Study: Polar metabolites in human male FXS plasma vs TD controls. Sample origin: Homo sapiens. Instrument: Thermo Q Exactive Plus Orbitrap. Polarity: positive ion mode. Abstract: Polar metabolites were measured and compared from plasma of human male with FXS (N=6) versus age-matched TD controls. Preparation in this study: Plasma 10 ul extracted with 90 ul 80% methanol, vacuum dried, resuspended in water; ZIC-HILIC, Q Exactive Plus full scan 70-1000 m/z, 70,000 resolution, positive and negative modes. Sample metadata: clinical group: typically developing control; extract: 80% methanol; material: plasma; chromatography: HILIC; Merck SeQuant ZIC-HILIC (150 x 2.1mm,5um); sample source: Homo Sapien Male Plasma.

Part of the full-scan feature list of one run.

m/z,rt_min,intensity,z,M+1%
202.118,5.53,9.5e5,-,-
261.087,5.53,8.2e5,1,10
151.144,5.53,7.7e5,-,-
204.123,5.55,1.0e8,1,10
105.102,5.55,5.7e6,-,-
239.106,5.55,3.1e6,1,7
85.029,5.55,1.0e6,-,-
130.086,5.58,7.5e6,1,7
74.097,5.58,6.0e6,-,-
84.081,5.58,2.3e6,1,7
106.086,5.58,1.8e6,-,-
104.118,5.58,1.8e6,-,-
126.102,5.58,8.5e5,-,-
150.058,5.60,1.2e6,-,-
86.097,5.63,1.7e7,1,6
118.081,5.63,2.3e6,-,-
139.119,5.63,9.7e5,-,-
118.080,5.65,1.5e6,1,10
127.123,5.65,1.4e6,-,-
118.095,5.65,8.4e5,-,-
118.076,5.65,7.5e5,-,-
118.098,5.65,7.4e5,-,-
193.154,5.67,1.6e6,1,10
92.111,5.67,6.3e5,-,-
118.086,5.72,6.4e8,1,0
119.090,5.72,3.6e7,1,2
150.058,5.74,1.0e7,1,6
156.042,5.74,6.1e6,1,5
133.032,5.74,4.2e6,1,5
257.147,5.74,3.4e6,1,14
235.165,5.74,2.8e6,1,12
273.121,5.74,2.5e6,1,14
140.068,5.74,1.5e6,-,-
104.053,5.74,1.3e6,-,-
156.072,5.74,1.2e6,-,-
127.087,5.77,1.1e6,-,-
118.127,5.77,8.4e5,-,-
118.093,5.77,7.2e5,-,-
118.045,5.77,6.5e5,-,-
249.061,5.77,6.2e5,1,17
118.101,5.79,5.5e5,-,-
188.070,5.81,2.8e7,1,13
205.097,5.81,1.7e7,1,12
74.097,5.81,6.0e6,-,-
146.060,5.81,1.4e6,-,-
159.091,5.81,8.8e5,-,-
234.077,5.84,2.2e6,1,11
118.072,5.84,6.8e5,-,-
118.066,5.84,6.3e5,-,-
132.081,5.84,5.4e5,-,-
138.055,5.86,3.3e6,-,-
87.092,5.89,1.1e6,-,-
144.081,5.89,7.3e5,-,-
130.159,5.91,4.1e6,1,9
138.102,5.91,2.2e6,-,-
126.103,5.91,1.2e6,-,-
144.982,5.91,7.7e5,-,-
140.118,5.93,1.6e6,-,-
111.092,5.93,9.7e5,-,-
104.118,5.96,2.0e6,-,-
138.055,5.98,2.2e7,1,0
139.050,5.98,3.6e6,1,7
139.058,6.00,1.7e6,1,5
119.016,6.03,1.8e6,1,4
126.103,6.05,1.0e6,-,-
105.102,6.10,7.8e6,-,-
123.055,6.10,3.1e6,-,-
104.118,6.10,2.3e6,-,-
122.081,6.12,1.0e7,-,-
157.061,6.12,3.9e6,1,7
129.102,6.12,1.1e6,-,-
144.982,6.12,6.8e5,-,-
111.055,6.12,6.5e5,-,-
115.087,6.15,1.2e6,-,-
90.092,6.15,1.1e6,-,-
111.092,6.15,9.7e5,-,-
88.076,6.17,8.5e6,-,-
140.118,6.17,1.7e6,-,-
147.113,6.17,1.7e6,-,-
282.119,6.20,1.1e6,1,13
74.097,6.24,6.9e6,-,-
138.102,6.24,3.1e6,-,-
115.087,6.24,1.3e6,-,-
148.097,6.27,9.8e5,1,8
72.081,6.29,5.4e6,-,-
113.107,6.29,3.8e6,-,-
115.123,6.29,1.1e6,1,7
100.112,6.29,6.2e5,-,-
104.071,6.32,9.5e6,1,5
84.081,6.32,2.9e6,-,-
131.118,6.32,1.8e6,-,-
136.062,6.34,8.6e6,-,-
123.055,6.34,2.9e6,-,-
125.071,6.34,2.2e6,-,-
87.092,6.34,1.4e6,-,-
250.093,6.34,6.7e5,-,-
160.097,6.34,6.1e5,-,-
72.081,6.39,2.2e7,-,-
124.087,6.41,5.0e6,-,-
129.102,6.41,3.4e6,1,7
